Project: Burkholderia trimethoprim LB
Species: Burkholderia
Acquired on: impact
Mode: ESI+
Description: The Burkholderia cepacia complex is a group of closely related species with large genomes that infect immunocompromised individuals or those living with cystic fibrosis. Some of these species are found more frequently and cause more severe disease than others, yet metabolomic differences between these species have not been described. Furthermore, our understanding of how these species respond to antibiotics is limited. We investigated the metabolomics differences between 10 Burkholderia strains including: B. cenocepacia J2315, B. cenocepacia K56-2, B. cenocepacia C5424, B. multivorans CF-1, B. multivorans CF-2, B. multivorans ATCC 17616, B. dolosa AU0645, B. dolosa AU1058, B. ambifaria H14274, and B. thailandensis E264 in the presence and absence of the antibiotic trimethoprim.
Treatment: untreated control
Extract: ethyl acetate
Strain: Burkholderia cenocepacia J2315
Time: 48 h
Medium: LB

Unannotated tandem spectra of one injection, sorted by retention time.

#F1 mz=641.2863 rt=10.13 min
50-100%: 233.0754, 300.1122, 434.1844, 434.6859
15-50%: 119.0853, 166.0385, 435.1880
4-15%: 175.0444, 227.0827, 234.0767, 236.0882, 242.0812, 367.1507, 367.6513, 453.1592, 641.2858

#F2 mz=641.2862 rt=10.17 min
50-100%: 233.0753, 300.1124, 434.1840, 434.6864
15-50%: 119.0853, 166.0385, 435.1861
4-15%: 120.0883, 161.0964, 175.0448, 227.0824, 234.0795, 236.0872, 242.0796, 367.1486, 641.2846

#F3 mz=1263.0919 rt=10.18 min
50-100%: 434.1852, 434.6870
15-50%: 435.1875, 641.2855, 641.7881, 848.3865, 848.8883, 849.3917
4-15%: 367.1488, 642.2899, 849.8911, 850.3942
0-4%: 119.0851, 415.2092, 435.6900, 436.1845, 642.7906, 1055.9880

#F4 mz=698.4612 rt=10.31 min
50-100%: 119.0852
15-50%: 135.0801, 415.2112
4-15%: 107.0853, 120.0886, 129.0545, 238.2528, 281.1386, 284.2582, 416.2145
0-4%: 69.0331, 83.0487, 91.0535, 111.0437, 133.0646, 136.0835, 147.0649, 239.2561, 282.1418, 285.2621, 295.1179, 417.2170, 698.4613

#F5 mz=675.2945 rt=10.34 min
50-100%: 238.2531, 284.2584
4-15%: 81.0699, 95.0840, 109.1005, 239.2570, 285.2617, 344.0397, 392.0431

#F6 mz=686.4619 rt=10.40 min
50-100%: 119.0852
15-50%: 135.0803, 226.2531, 415.2109
4-15%: 107.0851, 120.0887, 129.0551, 227.2561, 272.2584, 281.1379, 416.2145
0-4%: 91.0529, 105.0700, 111.0434, 133.0643, 136.0835, 147.0645, 273.2634, 282.1426, 686.4628

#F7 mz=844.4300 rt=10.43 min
50-100%: 226.2536, 272.2584
15-50%: 273.2623
4-15%: 119.0854, 227.2566, 377.0544, 455.1046, 495.1329, 573.1783, 574.1873, 844.4315

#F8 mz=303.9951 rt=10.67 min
50-100%: 303.9953
15-50%: 222.0043, 254.9848, 255.9925, 273.9488
4-15%: 194.0087, 220.9980, 224.0193, 239.9617, 240.9671, 241.9747, 253.9766, 256.9944, 288.9709

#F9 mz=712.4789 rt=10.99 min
50-100%: 119.0854
15-50%: 135.0803, 252.2699, 298.2749, 415.2119
4-15%: 107.0857, 120.0887, 129.0547, 253.2719, 281.1369, 416.2136
0-4%: 111.0444, 133.0652, 136.0833, 147.0653, 299.2784

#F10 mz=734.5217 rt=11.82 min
50-100%: 266.2847, 312.2898
15-50%: 267.2888, 313.2928
0-4%: 95.0852

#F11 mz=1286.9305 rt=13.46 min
50-100%: 654.9620
15-50%: 611.9426, 655.9656, 656.9597, 1286.9298
4-15%: 340.9919, 380.9821, 612.9488, 613.9407, 657.9600

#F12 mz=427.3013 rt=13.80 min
50-100%: 427.3029
4-15%: 425.2147

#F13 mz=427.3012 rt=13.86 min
50-100%: 427.3024
4-15%: 223.1007, 265.1832, 283.1940, 292.2169, 293.1776, 301.2193, 310.2259, 311.1894
0-4%: 213.0791, 237.1173

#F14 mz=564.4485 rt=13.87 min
50-100%: 428.3329, 428.8347
15-50%: 295.2238, 429.3356
4-15%: 223.1003, 265.1842, 283.1938, 293.1780, 301.2070, 311.1892, 329.1991, 347.2116, 430.3297
0-4%: 85.1008, 97.1006, 165.1021, 209.0858, 237.1166, 241.1102, 255.1258, 273.1363, 284.2000, 296.2294, 429.8368, 437.3406, 453.2890, 467.3040, 481.3203

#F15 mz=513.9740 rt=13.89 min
50-100%: 513.9745
15-50%: 465.9730, 483.9291
4-15%: 431.9879, 455.9341, 466.9744, 484.9304, 485.9267, 498.9528
0-4%: 467.9687

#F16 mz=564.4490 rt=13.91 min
50-100%: 428.3327, 428.8350
15-50%: 295.2247, 311.1887, 429.3363
4-15%: 209.0839, 223.1005, 265.1835, 283.1961, 301.2084, 329.1977, 347.2105
0-4%: 97.1003, 111.1159, 237.1167, 293.1780, 439.2714

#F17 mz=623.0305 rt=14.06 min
50-100%: 540.0063, 623.0315
15-50%: 331.9529, 393.9718, 475.9943, 558.0167

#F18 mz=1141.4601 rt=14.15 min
50-100%: 1141.4656

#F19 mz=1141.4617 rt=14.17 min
50-100%: 1141.4669

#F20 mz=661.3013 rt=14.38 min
50-100%: 661.3024
15-50%: 455.1366
4-15%: 456.1412, 605.2403, 606.2469

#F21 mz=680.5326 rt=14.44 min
50-100%: 231.1426, 350.2574, 353.2661
15-50%: 350.7595, 354.2697, 515.3949, 515.8973
4-15%: 112.0276, 232.1452, 351.2600, 516.3984
0-4%: 223.0487, 233.1381, 239.2349, 352.2546, 387.2399, 516.8995

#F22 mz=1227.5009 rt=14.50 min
50-100%: 1227.5031

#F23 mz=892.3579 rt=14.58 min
50-100%: 892.3619
15-50%: 889.8580
4-15%: 69.0333, 155.0703, 889.3558, 890.3595

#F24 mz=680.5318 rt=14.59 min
50-100%: 350.2581, 353.2662
15-50%: 231.1430, 350.7598, 354.2699, 515.3956, 515.8976
4-15%: 351.2612, 516.3994
0-4%: 112.0278, 223.0491, 240.1479, 295.1941, 313.2057, 313.2741, 351.7620, 352.2554, 359.2643, 359.7642, 387.2421, 516.8989, 517.3943

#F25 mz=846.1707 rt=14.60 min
50-100%: 350.2580
15-50%: 350.7597, 515.3955, 515.8980
4-15%: 351.2614, 516.3997
0-4%: 231.1422, 351.7622, 352.2548, 352.7559, 359.2622, 359.7660, 516.8989, 517.3934, 680.5339, 681.0364, 681.5359

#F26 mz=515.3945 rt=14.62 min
50-100%: 350.2574
15-50%: 112.0276, 223.0488, 231.1430, 295.1945, 350.7596, 515.3951
4-15%: 85.1003, 95.0849, 131.0010, 240.1485, 313.2057, 331.2163, 351.2606, 387.2424
0-4%: 71.0850, 83.0845, 109.1008, 121.0328, 149.0121, 239.2383, 296.1977, 313.2740, 314.2082, 351.7609, 359.2639, 388.2463, 405.2533

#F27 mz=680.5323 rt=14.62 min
50-100%: 350.2578, 353.2660
15-50%: 231.1427, 350.7597, 354.2694, 515.3959, 515.8975
4-15%: 351.2610, 516.3990
0-4%: 223.0489, 240.1482, 295.1939, 313.2737, 351.7608, 352.2556, 359.2632, 387.2422, 516.8994

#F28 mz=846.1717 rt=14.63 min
50-100%: 350.2581
15-50%: 350.7597, 515.3953, 515.8968
4-15%: 351.2610, 516.3979
0-4%: 231.1433, 313.2747, 351.7625, 352.2567, 359.2624, 359.7645, 516.8994, 517.3954, 680.5344, 681.0366

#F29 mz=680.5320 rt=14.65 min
50-100%: 350.2577, 353.2660
15-50%: 350.7598, 354.2693, 515.3956, 515.8975
4-15%: 231.1426, 351.2608, 516.3989
0-4%: 240.1477, 313.2742, 351.7623, 352.2559, 359.2631, 387.2419, 516.8998

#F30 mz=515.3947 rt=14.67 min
50-100%: 350.2578
15-50%: 112.0274, 223.0487, 231.1431, 295.1935, 350.7595, 387.2410, 515.3958
4-15%: 85.1006, 95.0847, 131.0009, 240.1483, 313.2048, 313.2736, 331.2151, 351.2605
0-4%: 71.0849, 109.1003, 121.0329, 149.0125, 194.1244, 232.1451, 239.2360, 296.1974, 352.2548, 359.2643, 388.2438, 405.2525

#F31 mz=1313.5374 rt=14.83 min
50-100%: 1313.5388

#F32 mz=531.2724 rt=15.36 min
50-100%: 119.0850
4-15%: 120.0880, 133.0651, 263.1275, 531.2709
0-4%: 91.0546, 111.0444, 135.0795

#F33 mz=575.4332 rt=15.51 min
50-100%: 307.1942, 325.2047
15-50%: 308.1979, 343.2154, 575.4327
4-15%: 326.2080
0-4%: 344.2191

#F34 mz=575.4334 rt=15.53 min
50-100%: 307.1945, 325.2055
15-50%: 308.1982, 326.2095, 343.2159, 575.4328
4-15%: 344.2196

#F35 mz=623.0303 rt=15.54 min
50-100%: 165.0308, 393.9706, 477.9903, 540.0064, 621.3108, 623.0304
15-50%: 241.0610, 289.9440, 297.1252, 331.9520, 351.9601, 353.1863, 413.9757, 455.9869, 475.9965, 558.0183
4-15%: 125.9908

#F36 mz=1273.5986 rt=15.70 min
50-100%: 637.3055
15-50%: 638.3087, 1273.6023
4-15%: 581.2426, 582.2463, 639.3120

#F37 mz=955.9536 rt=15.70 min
50-100%: 637.3051
15-50%: 581.2424, 638.3085
4-15%: 582.2464, 639.3116
0-4%: 393.0855, 525.1809, 583.2510, 640.3170

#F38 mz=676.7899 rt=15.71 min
50-100%: 637.3051
15-50%: 581.2435, 638.3096
4-15%: 147.1172, 337.0268, 393.0856, 525.1812, 582.2471, 656.2808, 656.7793, 665.2838, 665.7896, 666.2864
0-4%: 657.2819

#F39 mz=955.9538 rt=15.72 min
50-100%: 637.3054
15-50%: 581.2429, 638.3088
4-15%: 582.2463, 639.3118
0-4%: 393.0855, 525.1799, 583.2489, 640.3141

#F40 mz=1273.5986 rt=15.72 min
50-100%: 637.3057
15-50%: 638.3087, 1273.6033
4-15%: 581.2424, 582.2465, 639.3113
0-4%: 637.6354

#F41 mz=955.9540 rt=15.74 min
50-100%: 637.3060
15-50%: 581.2431, 638.3094
4-15%: 582.2476, 639.3127
0-4%: 393.0849, 525.1806, 526.1863, 583.2496, 640.3152

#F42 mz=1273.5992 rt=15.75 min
50-100%: 637.3058
15-50%: 638.3093, 1273.6030
4-15%: 581.2433, 582.2458, 639.3122

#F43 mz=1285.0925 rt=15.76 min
50-100%: 637.3061, 659.2874
15-50%: 638.3092, 660.2906, 1273.6030, 1274.6049, 1285.0911
4-15%: 581.2445, 639.3115, 661.2953, 966.4427, 966.9458, 967.4517, 1275.6113
0-4%: 582.2473, 643.2893, 967.9485, 969.4378, 969.9421

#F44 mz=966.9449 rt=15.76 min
50-100%: 637.3063, 659.2886, 966.9454
15-50%: 581.2449, 638.3099, 660.2916
4-15%: 582.2471, 639.3135, 654.3360, 661.2941

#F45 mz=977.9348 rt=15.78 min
50-100%: 659.2869, 977.9385
15-50%: 660.2911
4-15%: 637.3065, 661.2941, 974.4268, 974.9336, 975.4398
0-4%: 638.3104, 654.3347, 659.7877, 677.2946, 931.4906, 975.9381

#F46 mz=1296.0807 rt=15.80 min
50-100%: 659.2866
15-50%: 660.2904, 977.4343, 977.9376, 978.4422, 1296.0858
4-15%: 637.3066, 659.7854, 661.2980, 978.9374, 1293.0864, 1293.5876
0-4%: 1292.5718

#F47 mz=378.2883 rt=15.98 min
50-100%: 112.0277, 378.2888
15-50%: 131.0009, 245.1586, 323.2266
4-15%: 121.0326, 223.0508, 341.2366

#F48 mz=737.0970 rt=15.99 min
50-100%: 381.2977
15-50%: 378.2896, 557.4414
4-15%: 245.1585, 378.7909, 379.2916, 382.3004, 557.9441, 558.4448
0-4%: 112.0274, 208.0824, 383.3058, 558.9478

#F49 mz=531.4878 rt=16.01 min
50-100%: 531.4875
15-50%: 119.0852
4-15%: 378.2882
0-4%: 112.0276, 133.0641

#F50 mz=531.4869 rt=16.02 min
50-100%: 531.4878
15-50%: 119.0850
4-15%: 120.0881, 133.0639, 378.2888

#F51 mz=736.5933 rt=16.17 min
50-100%: 381.2970
15-50%: 378.2888, 378.7908, 382.3005, 557.4418, 557.9431
4-15%: 245.1586, 379.2918, 558.4456
0-4%: 379.7938, 383.3032, 558.9460
